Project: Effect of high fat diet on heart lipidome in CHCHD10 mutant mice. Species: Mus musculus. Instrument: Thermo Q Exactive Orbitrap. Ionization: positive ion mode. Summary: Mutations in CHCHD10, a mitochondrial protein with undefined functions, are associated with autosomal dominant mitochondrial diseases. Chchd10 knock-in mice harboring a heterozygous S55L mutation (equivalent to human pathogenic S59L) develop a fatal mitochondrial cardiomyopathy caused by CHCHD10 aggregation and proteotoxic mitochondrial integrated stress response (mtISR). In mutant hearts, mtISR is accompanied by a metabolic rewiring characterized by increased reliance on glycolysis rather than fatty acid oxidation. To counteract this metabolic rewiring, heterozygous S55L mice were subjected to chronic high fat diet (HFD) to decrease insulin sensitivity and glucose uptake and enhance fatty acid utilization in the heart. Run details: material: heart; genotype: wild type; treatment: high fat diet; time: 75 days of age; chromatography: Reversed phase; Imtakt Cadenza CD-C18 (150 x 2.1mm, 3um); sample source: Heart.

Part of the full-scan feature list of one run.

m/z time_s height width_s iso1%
758.604 1182 1.1e6 7 -
811.096 1182 1.1e6 9 -
759.565 1185 3.0e6 8 -
763.656 1185 9.1e5 5 -
625.518 1186 1.6e6 10 -
890.661 1186 1.5e6 8 58
846.665 1186 8.7e5 6 -
820.582 1188 4.7e6 9 45
735.572 1188 9.6e5 27 -
670.187 1188 8.6e5 6 36
943.719 1188 5.7e5 3 -
768.585 1188 5.1e5 5 -
833.650 1189 4.6e6 16 50
818.563 1189 4.3e6 13 54
872.650 1189 1.6e6 10 43
655.564 1189 1.6e6 9 55
1195.755 1189 6.7e5 10 -
806.642 1189 4.6e5 5 -
790.579 1191 1.8e6 6 65
641.514 1191 1.6e6 9 -
734.604 1191 1.2e6 10 33
626.522 1191 8.0e5 10 -
720.587 1191 7.8e5 26 52
649.518 1191 5.4e5 14 -
602.518 1191 4.9e5 6 -
821.622 1191 4.3e5 9 -
534.524 1192 5.3e6 10 40
916.744 1192 4.0e6 9 55
750.538 1192 2.9e6 10 50
798.635 1192 2.8e6 13 53
313.273 1192 1.4e6 8 20
643.528 1192 7.0e5 5 -
564.535 1192 6.1e5 19 -
587.539 1192 5.4e5 5 -
736.543 1192 4.5e5 27 -
552.535 1193 3.6e6 10 40
852.586 1193 2.3e6 12 57
582.594 1193 1.3e6 10 50
575.490 1193 1.2e6 9 51
823.604 1193 1.2e6 25 -
391.284 1193 9.4e5 190 -
803.574 1193 8.6e5 12 -
385.273 1193 7.8e5 15 -
611.185 1193 6.4e5 20 55
560.470 1193 5.9e5 10 -
718.573 1193 4.5e5 26 -
623.503 1193 3.2e5 5 -
663.495 1194 3.9e6 9 53
559.517 1194 3.8e6 8 39
610.624 1194 2.1e6 10 43
679.469 1194 2.0e6 9 -
785.591 1194 1.2e6 21 -
282.279 1194 1.1e6 9 -
667.529 1194 1.1e6 10 62
1074.062 1194 9.6e5 8 89
868.607 1194 8.1e5 13 68
772.523 1194 4.5e5 8 -
281.295 1194 3.8e5 5 -
666.463 1194 3.3e5 6 -
689.511 1195 5.4e6 9 48
852.646 1195 2.0e6 12 50
581.572 1195 1.3e6 10 24
595.588 1195 1.2e6 9 -
596.610 1195 1.0e6 9 48
799.544 1195 7.0e5 22 -
921.591 1195 6.7e5 8 -
1096.045 1195 5.8e5 7 79
778.624 1195 5.0e5 6 -
712.583 1195 4.7e5 16 59
692.641 1195 3.2e5 7 -
771.637 1195 2.6e5 20 -
974.750 1195 2.6e5 9 -
705.485 1196 2.9e6 10 50
804.589 1196 2.6e6 9 50
584.561 1196 2.0e6 11 43
574.517 1196 1.1e6 10 38
736.586 1196 8.7e5 9 52
860.613 1196 8.3e5 23 -
775.603 1196 5.4e5 26 -
871.657 1196 5.4e5 12 -
723.510 1196 3.6e5 33 -
511.472 1196 2.8e5 25 -
879.590 1196 2.7e5 8 -
632.633 1196 2.4e5 5 -
849.597 1198 1.5e6 12 72
832.583 1198 1.0e6 21 58
895.575 1198 1.0e6 16 54
865.572 1198 6.5e5 13 -
866.581 1198 5.8e5 9 -
606.542 1198 5.7e5 7 32
914.723 1198 3.4e5 19 71
819.644 1198 3.1e5 16 -
856.582 1198 3.1e5 12 -
830.567 1198 2.8e5 14 -
798.539 1199 1.3e6 25 -
827.618 1199 9.5e5 9 60
809.583 1199 7.2e5 15 -
858.596 1199 4.0e5 14 54
822.539 1200 9.2e5 8 47
863.634 1200 5.9e5 32 -
600.532 1200 5.4e5 8 35
685.436 1200 4.6e5 14 47
872.679 1200 3.7e5 6 -
928.739 1200 3.4e5 9 84
819.600 1200 2.6e5 8 -
560.540 1201 1.6e6 9 37
578.551 1201 1.4e6 9 43
807.574 1201 6.9e5 29 -
520.509 1201 5.5e5 34 -
1050.837 1201 5.5e5 9 51
896.646 1201 4.8e5 9 81
622.540 1201 4.8e5 9 -
715.527 1201 4.5e5 9 60
704.594 1201 4.3e5 12 49
541.538 1201 3.0e5 9 -
885.670 1201 3.0e5 14 -
710.571 1202 2.1e6 11 57
742.536 1202 1.5e6 11 42
731.577 1202 1.2e6 9 34
1155.801 1202 1.2e6 8 74
816.524 1202 9.7e5 8 77
990.744 1202 5.8e5 7 47
833.606 1202 5.8e5 21 -
843.657 1202 4.9e5 8 -
1177.780 1202 4.7e5 7 43
637.556 1202 3.9e5 7 -
642.582 1202 3.8e5 9 -
1012.726 1202 3.7e5 12 82
1025.736 1202 3.7e5 7 -
758.509 1202 2.7e5 8 -
624.572 1202 2.7e5 7 -
793.613 1203 3.0e6 20 63
890.662 1203 6.2e5 11 46
855.658 1203 4.1e5 12 -
776.659 1203 3.5e5 7 -
730.610 1203 3.1e5 12 -
579.534 1203 3.0e5 8 -
717.590 1203 3.0e5 8 -
526.431 1203 2.6e5 12 -
540.534 1205 6.1e5 9 -
856.678 1205 3.7e5 9 -
912.743 1205 2.8e5 8 81
828.649 1206 3.8e6 15 61
605.551 1206 2.3e6 11 45
784.525 1206 2.0e6 9 50
822.599 1206 1.9e6 11 -
790.534 1206 1.7e6 14 50
847.691 1206 4.0e5 7 55
755.578 1207 3.5e6 13 -
864.647 1207 3.0e6 11 58
599.503 1207 2.3e6 20 -
670.562 1207 6.0e5 16 63
700.569 1207 5.1e5 20 44
546.524 1207 3.3e5 19 -
1156.767 1207 2.6e5 5 113
932.703 1208 9.4e5 9 60
954.684 1208 7.6e5 9 54
792.588 1208 5.5e5 32 -
1185.731 1208 5.3e5 18 59
1134.787 1208 3.7e5 7 64
801.619 1208 2.5e5 21 -
337.273 1209 2.1e6 14 26
853.678 1209 1.5e6 9 52
767.579 1209 1.0e6 12 -
964.731 1209 4.9e5 9 66
716.558 1209 4.7e5 9 47
986.705 1209 4.2e5 9 -
870.627 1209 3.6e5 19 -
728.602 1209 2.9e5 19 -
371.315 1210 4.0e6 346 -
824.612 1210 2.4e6 11 51
707.501 1210 1.6e6 18 62
600.507 1210 9.0e5 21 -
783.632 1210 8.7e5 9 66
1130.751 1210 4.4e5 9 80
424.414 1210 4.0e5 9 -
878.661 1210 3.8e5 8 62
536.165 1210 3.0e5 13 -
814.534 1210 2.8e5 12 -
1165.756 1210 2.7e5 14 -
714.604 1210 2.5e5 7 -
776.615 1212 5.5e6 11 47
692.530 1212 2.0e6 16 -
799.605 1212 7.3e5 9 -
982.256 1212 3.1e5 9 75
365.305 1212 3.0e5 12 -
715.674 1212 2.6e5 7 -
639.495 1213 4.7e6 8 50
872.717 1213 2.3e6 9 59
655.470 1213 1.7e6 8 41
563.464 1213 1.1e6 8 32
558.509 1213 8.3e5 11 -
614.554 1213 7.6e5 8 39
816.552 1213 5.7e5 11 54
888.646 1213 5.4e5 11 54
768.586 1213 5.2e5 15 39
576.571 1213 3.0e5 7 -
702.603 1213 2.6e5 7 -
813.683 1214 5.6e6 12 55
681.485 1214 3.9e6 11 42
822.636 1214 3.8e6 11 52
617.514 1214 2.2e6 9 42
827.660 1214 7.7e5 13 -
523.472 1214 7.5e5 11 44
1180.775 1214 6.3e5 20 -
361.273 1214 5.2e5 8 -
1108.772 1214 5.1e5 9 73
314.277 1214 4.4e5 8 -
835.665 1214 3.7e5 7 53
579.438 1214 3.0e5 9 -
958.718 1214 2.6e5 5 68
643.529 1215 3.8e6 9 44
756.634 1215 3.0e6 9 46
738.623 1215 1.2e6 8 52
625.519 1215 8.6e5 12 47
605.454 1215 8.4e5 11 45
1163.750 1215 8.0e5 18 79
285.242 1215 6.2e5 11 -
672.556 1215 2.5e5 8 -
589.480 1216 2.6e6 9 39
852.586 1216 1.2e6 9 56
829.680 1216 5.4e5 12 73
567.498 1216 3.5e5 9 -
795.635 1218 4.5e6 13 44
1171.754 1218 3.9e6 11 62
691.526 1218 3.7e6 18 -
549.487 1218 2.2e6 11 40
669.545 1218 1.7e6 18 51
750.559 1218 1.6e6 48 -
825.685 1218 1.6e6 11 56
1006.812 1218 7.0e5 12 73
794.646 1218 6.8e5 14 -
603.525 1218 5.7e5 14 -
1181.779 1218 5.5e5 19 42
1188.782 1218 4.4e5 11 -
387.289 1218 4.4e5 11 28
693.532 1218 4.2e5 18 -
651.535 1218 4.1e5 16 -
757.591 1218 2.8e5 18 -
697.365 1219 1.3e6 11 34
736.587 1219 7.3e5 11 55
922.289 1219 7.0e5 9 79
809.671 1219 2.9e5 16 -
311.258 1220 9.6e5 12 24
854.663 1220 3.6e5 11 -
872.650 1221 3.4e5 11 -
526.292 1221 2.6e5 5 -
664.573 1221 2.6e5 7 -
916.678 1222 1.4e6 11 54
803.664 1222 9.6e5 8 -
876.683 1223 1.6e6 11 54
627.534 1223 1.6e6 13 45
842.544 1223 1.4e6 8 54
848.553 1223 1.0e6 14 49
825.556 1223 4.6e5 12 -
905.708 1223 3.7e5 8 -
881.709 1223 3.6e5 11 50
389.305 1223 2.7e5 8 -
821.650 1225 3.1e6 9 -
818.543 1225 1.1e6 8 49
1197.770 1225 6.0e5 10 44
570.527 1225 3.2e5 7 -
770.603 1226 9.1e5 12 57
672.556 1226 4.3e5 10 34
676.550 1226 3.9e5 8 -
712.586 1227 1.5e6 19 54
717.542 1227 4.5e5 16 -
753.636 1227 2.7e5 6 -
667.670 1228 4.4e6 9 48
653.655 1228 3.7e6 9 51
890.662 1228 1.7e6 9 54
264.268 1228 1.1e6 10 23
550.628 1228 1.0e6 16 42
1170.049 1228 5.6e5 6 92
684.578 1228 4.0e5 25 -
846.635 1228 3.7e5 7 79
606.655 1228 3.0e5 9 -
721.655 1228 2.8e5 10 -
631.469 1229 5.4e6 10 43
530.529 1229 2.9e6 9 46
624.603 1229 1.9e6 9 43
639.638 1229 1.3e6 9 44
652.586 1229 5.0e5 9 49
700.473 1229 4.2e5 11 51
1162.063 1229 4.0e5 7 -
673.510 1229 3.4e5 5 -
518.529 1229 3.2e5 9 -
549.498 1229 2.9e5 8 -
656.519 1229 2.7e5 7 -
1197.014 1229 2.7e5 7 -
313.273 1230 5.7e6 9 22
593.514 1230 1.7e6 10 41
282.279 1230 3.4e5 10 -
718.545 1230 2.6e5 13 -
388.342 1232 6.6e5 200 -
972.734 1233 1.5e6 11 66
726.489 1233 9.3e5 8 47
822.600 1233 6.2e5 9 40
692.618 1233 3.3e5 8 60
263.237 1233 3.3e5 9 -
570.457 1233 2.7e5 8 -
703.481 1233 2.7e5 6 -
664.588 1234 2.0e6 11 52
678.603 1234 1.2e6 9 53
994.715 1234 1.1e6 9 58
962.786 1234 8.1e5 8 74
709.497 1234 4.2e5 9 61
807.608 1235 5.6e6 16 -
1180.091 1235 5.2e6 7 78
636.600 1235 1.9e6 12 37
826.661 1235 1.7e6 19 54
718.610 1235 1.4e6 11 42
600.571 1235 1.3e6 9 44
1158.107 1235 1.2e6 8 77
798.600 1235 1.1e6 11 -
744.625 1235 5.5e5 16 59
809.616 1235 3.7e5 13 -
808.661 1235 2.7e5 25 -
646.524 1235 2.6e5 7 -
624.236 1236 3.1e6 9 63
828.587 1236 2.4e6 16 53
693.686 1236 1.8e6 8 56
679.671 1236 1.5e6 8 49
618.581 1236 1.4e6 8 58
650.619 1236 1.0e6 9 38
556.545 1236 7.1e5 8 55
665.654 1236 5.9e5 8 41
719.543 1236 3.6e5 8 -
850.566 1236 3.5e5 13 56
832.582 1236 3.5e5 14 -
630.522 1237 3.3e6 8 45
968.699 1237 3.0e6 9 53
691.526 1237 1.7e6 11 60
665.511 1237 1.3e6 9 44
1184.124 1237 7.8e5 7 88
708.506 1237 4.4e5 11 -
262.252 1237 3.1e5 6 -
822.635 1237 2.7e5 6 -
846.650 1237 2.7e5 8 -
328.357 1237 2.5e5 7 -
946.718 1239 3.9e6 9 51
824.614 1239 1.4e6 11 -
714.586 1239 7.8e5 27 62
666.578 1239 6.7e5 13 50
928.706 1239 5.1e5 7 58
923.607 1239 3.3e5 7 -
682.487 1239 3.0e5 11 -
686.571 1240 5.1e6 12 55
800.651 1240 2.5e6 9 56
644.597 1240 1.9e6 13 45
626.586 1240 1.2e6 14 57
854.603 1240 9.7e5 11 62
707.500 1240 6.0e5 11 -
849.599 1240 3.7e5 12 68
704.558 1241 3.6e6 11 47
774.658 1241 7.0e5 14 -
726.540 1241 5.3e5 11 64
1022.750 1241 5.1e5 7 -
818.546 1241 5.0e5 10 53
984.673 1241 4.6e5 6 -
744.206 1241 4.5e5 7 63
918.695 1241 3.1e5 13 -
892.678 1242 2.3e6 12 56
920.641 1242 1.1e6 11 51
746.604 1242 1.1e6 13 55
903.653 1242 9.3e5 8 43
775.668 1242 8.4e5 10 51
828.690 1242 7.6e5 16 59
824.553 1242 7.1e5 12 -
836.168 1242 6.1e5 7 -
812.613 1243 4.5e6 12 81
738.601 1243 7.7e5 9 41
816.727 1243 3.9e5 9 -
438.378 1243 3.0e5 14 -
874.700 1243 2.9e5 7 -
389.345 1243 2.8e5 9 -
833.658 1243 2.7e5 5 -
866.661 1244 4.3e6 10 58
819.694 1244 1.6e6 10 51
683.501 1244 1.0e6 16 -
807.573 1244 4.9e5 25 -
865.646 1244 4.4e5 9 -
663.575 1246 3.8e6 16 -
1191.780 1246 3.0e6 21 83
802.678 1246 8.6e5 9 55
872.635 1246 4.6e5 13 -
770.650 1246 3.4e5 9 -
642.545 1247 3.3e6 12 54
823.160 1247 7.2e5 14 -
1182.792 1247 6.0e5 20 -
820.658 1247 4.7e5 18 -
625.508 1247 4.7e5 11 -
1176.084 1247 4.5e5 13 -
604.578 1248 5.5e6 9 -
588.557 1248 4.2e6 8 47
552.608 1248 3.2e6 11 38
839.698 1248 2.9e6 11 51
868.677 1248 2.4e6 14 61
385.273 1248 2.2e6 9 26
668.561 1248 1.2e6 11 57
